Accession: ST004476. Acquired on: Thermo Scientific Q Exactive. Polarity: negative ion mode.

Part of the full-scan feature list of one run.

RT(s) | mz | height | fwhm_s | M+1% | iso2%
648 | 390.900 | 1.2e6 | 31 | - | -
649 | 96.939 | 7.9e5 | 3 | - | -
649 | 114.936 | 1.2e6 | 7 | - | -
651 | 96.939 | 7.2e5 | 6 | - | -
653 | 96.961 | 7.0e5 | 8 | - | -
655 | 125.900 | 4.5e6 | 5 | - | -
656 | 97.000 | 6.4e5 | 4 | - | -
659 | 96.939 | 5.5e5 | 4 | - | -
661 | 96.939 | 5.8e5 | 2 | - | -
661 | 119.017 | 5.3e5 | 6 | - | -
663 | 96.961 | 5.8e5 | 4 | - | -
663 | 97.000 | 5.4e5 | 4 | - | -
664 | 114.936 | 1.2e6 | 20 | - | -
665 | 96.960 | 5.1e5 | 2 | - | -
666 | 131.083 | 2.1e6 | 41 | - | -
667 | 119.018 | 5.0e5 | 2 | - | -
678 | 114.936 | 1.1e6 | 5 | - | -
679 | 168.043 | 8.6e5 | 42 | - | -
681 | 119.018 | 5.3e5 | 3 | - | -
683 | 242.080 | 2.3e6 | 42 | 7 | 1
684 | 114.936 | 1.3e6 | 12 | - | -
684 | 119.018 | 5.3e5 | 2 | - | -
696 | 667.064 | 8.6e5 | 15 | 23 | -
697 | 149.945 | 8.2e5 | 375 | - | -
697 | 103.957 | 6.2e5 | 300 | - | -
700 | 125.900 | 5.5e6 | 132 | - | -
700 | 147.946 | 1.8e6 | 373 | - | -
700 | 611.145 | 1.2e6 | 15 | - | -
700 | 333.028 | 8.9e5 | 14 | - | -
701 | 305.069 | 7.8e5 | 15 | 20 | -
701 | 119.017 | 6.2e5 | 35 | - | -
702 | 114.936 | 1.4e6 | 17 | - | -
702 | 119.018 | 6.0e5 | 3 | - | -
709 | 114.936 | 1.1e6 | 8 | - | -
717 | 114.936 | 1.1e6 | 2 | - | -
723 | 114.936 | 1.0e6 | 6 | - | -
725 | 114.936 | 1.1e6 | 2 | - | -
726 | 119.018 | 5.6e5 | 4 | - | -
730 | 119.017 | 6.1e5 | 13 | - | -
732 | 159.965 | 8.2e5 | 235 | - | -
735 | 114.936 | 1.0e6 | 8 | - | -
738 | 216.928 | 5.9e5 | 271 | - | -
741 | 119.017 | 5.8e5 | 3 | - | -
743 | 114.936 | 1.2e6 | 9 | - | -
745 | 145.098 | 6.1e6 | 23 | 7 | -
746 | 119.017 | 5.6e5 | 4 | - | -
749 | 119.017 | 5.3e5 | 4 | - | -
750 | 119.017 | 5.5e5 | 7 | - | -
753 | 114.936 | 1.3e6 | 7 | - | -
759 | 114.936 | 1.3e6 | 6 | - | -
764 | 114.936 | 1.3e6 | 5 | - | -
766 | 121.031 | 1.8e6 | 127 | - | -
774 | 115.004 | 5.0e5 | 38 | 5 | -
776 | 103.004 | 5.5e5 | 8 | 5 | -
779 | 114.936 | 1.4e6 | 32 | - | -
779 | 88.988 | 9.9e5 | 14 | 3 | -
780 | 96.960 | 9.7e5 | 5 | - | -
782 | 119.018 | 6.4e5 | 4 | - | -
783 | 96.960 | 1.2e6 | 4 | - | -
785 | 121.030 | 1.8e6 | 5 | - | -
786 | 196.895 | 1.2e6 | 17 | - | -
791 | 125.900 | 3.1e6 | 5 | - | -
798 | 121.031 | 1.9e6 | 14 | - | -
801 | 114.936 | 1.2e6 | 103 | - | -
802 | 119.018 | 6.8e5 | 4 | - | -
806 | 179.038 | 6.7e5 | 206 | - | -
807 | 119.018 | 6.5e5 | 5 | - | -
809 | 121.031 | 1.8e6 | 14 | - | -
819 | 119.017 | 7.7e5 | 14 | - | -
820 | 194.906 | 9.3e5 | 116 | - | -
825 | 119.017 | 7.4e5 | 4 | - | -
825 | 121.030 | 1.8e6 | 7 | - | -
830 | 121.030 | 1.9e6 | 12 | - | -
833 | 121.031 | 1.9e6 | 9 | - | -
842 | 121.031 | 1.8e6 | 24 | - | -
847 | 121.031 | 2.0e6 | 4 | - | -
859 | 121.031 | 1.8e6 | 9 | - | -
865 | 119.017 | 8.2e5 | 45 | - | -
876 | 121.031 | 1.7e6 | 10 | - | -
880 | 121.031 | 1.7e6 | 2 | - | -
881 | 121.030 | 1.7e6 | 21 | - | -
888 | 121.031 | 1.7e6 | 4 | - | -
907 | 235.953 | 7.2e5 | 88 | - | -
908 | 146.966 | 7.5e5 | 89 | - | -
920 | 114.936 | 1.3e6 | 40 | - | -
920 | 119.017 | 6.7e5 | 4 | - | -
922 | 121.030 | 2.1e6 | 24 | - | -
924 | 119.017 | 6.1e5 | 9 | - | -
925 | 125.900 | 3.6e6 | 135 | - | -
926 | 217.003 | 5.7e5 | 26 | - | -
927 | 75.008 | 8.7e6 | 4 | 2 | 1
927 | 134.047 | 5.6e6 | 142 | 6 | -
927 | 103.040 | 1.1e6 | 14 | 4 | -
927 | 117.020 | 9.5e5 | 8 | 4 | -
927 | 92.975 | 8.2e5 | 23 | - | -
927 | 98.025 | 5.9e5 | 10 | - | -
927 | 118.993 | 5.6e5 | 7 | - | -
927 | 119.076 | 5.4e5 | 2 | - | -
931 | 133.014 | 7.9e5 | 12 | 4 | -
931 | 121.031 | 3.8e6 | 17 | - | -
931 | 88.988 | 6.1e5 | 10 | - | -
932 | 191.020 | 6.0e6 | 8 | 7 | 1
932 | 119.077 | 5.1e5 | 11 | - | -
933 | 116.929 | 1.1e6 | 6 | - | -
934 | 196.895 | 1.7e6 | 4 | - | -
934 | 194.946 | 2.5e6 | 12 | - | -
934 | 292.923 | 1.1e6 | 7 | - | -
934 | 176.936 | 8.6e5 | 10 | - | -
935 | 96.970 | 3.5e7 | 16 | 0 | 1
935 | 78.959 | 4.9e6 | 15 | - | -
937 | 119.018 | 6.7e5 | 3 | - | -
939 | 119.017 | 7.4e5 | 4 | - | -
941 | 121.031 | 1.0e7 | 2 | - | -
942 | 119.017 | 9.0e5 | 8 | - | -
944 | 121.031 | 4.9e6 | 5 | - | -
944 | 119.077 | 5.1e5 | 18 | - | -
951 | 254.913 | 6.5e5 | 106 | - | -
953 | 119.018 | 8.6e5 | 2 | - | -
964 | 121.030 | 1.7e6 | 7 | - | -
965 | 119.017 | 1.0e6 | 14 | - | -
967 | 121.031 | 1.2e7 | 2 | - | -
968 | 119.018 | 9.2e5 | 3 | - | -
969 | 119.017 | 1.0e6 | 5 | - | -
972 | 121.031 | 6.3e6 | 7 | - | -
975 | 121.031 | 3.5e6 | 7 | - | -
975 | 119.017 | 9.3e5 | 11 | - | -
982 | 121.031 | 1.8e7 | 2 | 2 | 1
982 | 120.035 | 3.8e6 | 2 | - | -
982 | 146.063 | 6.8e5 | 12 | - | -
983 | 119.017 | 9.6e5 | 3 | - | -
987 | 116.072 | 4.8e6 | 7 | 5 | -
988 | 121.031 | 4.7e6 | 6 | - | -
988 | 119.017 | 9.7e5 | 7 | - | -
991 | 174.947 | 1.2e6 | 129 | - | -
992 | 119.017 | 9.2e5 | 4 | - | -
992 | 96.960 | 4.9e5 | 4 | - | -
995 | 119.017 | 1.0e6 | 5 | - | -
996 | 121.031 | 9.3e6 | 2 | - | -
997 | 121.030 | 1.7e6 | 17 | - | -
1002 | 119.018 | 8.4e5 | 4 | - | -
1004 | 119.017 | 9.5e5 | 10 | - | -
1006 | 118.993 | 5.1e5 | 17 | - | -
1012 | 121.031 | 1.1e7 | 2 | - | -
1014 | 119.017 | 9.4e5 | 4 | - | -
1019 | 119.017 | 9.3e5 | 11 | - | -
1022 | 121.031 | 1.0e7 | 2 | - | -
1022 | 119.018 | 7.7e5 | 3 | - | -
1024 | 119.077 | 5.3e5 | 9 | - | -
1027 | 121.031 | 1.6e7 | 2 | 2 | 1
1027 | 120.035 | 3.3e6 | 2 | - | -
1027 | 162.077 | 2.5e6 | 15 | 6 | -
1027 | 222.098 | 8.8e5 | 13 | 8 | -
1027 | 118.993 | 5.0e5 | 9 | - | -
1029 | 119.018 | 8.3e5 | 4 | - | -
1032 | 119.017 | 9.4e5 | 7 | - | -
1038 | 119.035 | 6.9e7 | 165 | 0 | 20
1038 | 120.038 | 3.4e6 | 166 | 1 | 8
1038 | 120.035 | 2.9e6 | 2 | 2 | 9
1039 | 131.091 | 5.3e5 | 6 | - | -
1039 | 148.061 | 5.2e5 | 105 | - | -
1040 | 118.993 | 5.9e5 | 12 | 5 | -
1040 | 130.087 | 8.2e6 | 6 | - | -
1040 | 180.088 | 5.9e6 | 5 | 6 | -
1040 | 121.031 | 5.1e6 | 7 | - | -
1040 | 124.040 | 1.0e6 | 2 | 6 | -
1045 | 118.993 | 5.0e5 | 7 | - | -
1049 | 121.031 | 3.7e6 | 7 | - | -
1049 | 119.018 | 7.3e5 | 4 | - | -
1049 | 119.077 | 5.2e5 | 4 | 5 | -
1056 | 194.906 | 2.4e6 | 116 | - | -
1059 | 121.031 | 1.4e7 | 2 | 2 | 1
1059 | 120.035 | 2.9e6 | 3 | - | -
1059 | 124.040 | 9.2e5 | 2 | 4 | -
1059 | 118.993 | 5.2e5 | 10 | - | -
1071 | 235.953 | 1.6e6 | 36 | - | -
1079 | 172.958 | 7.4e5 | 34 | - | -
1101 | 105.989 | 6.2e6 | 49 | - | -
1107 | 85.999 | 3.2e6 | 50 | - | -
1113 | 116.929 | 1.5e6 | 47 | - | -
1119 | 106.041 | 7.5e5 | 4 | - | -
1185 | 106.041 | 7.0e5 | 2 | - | -
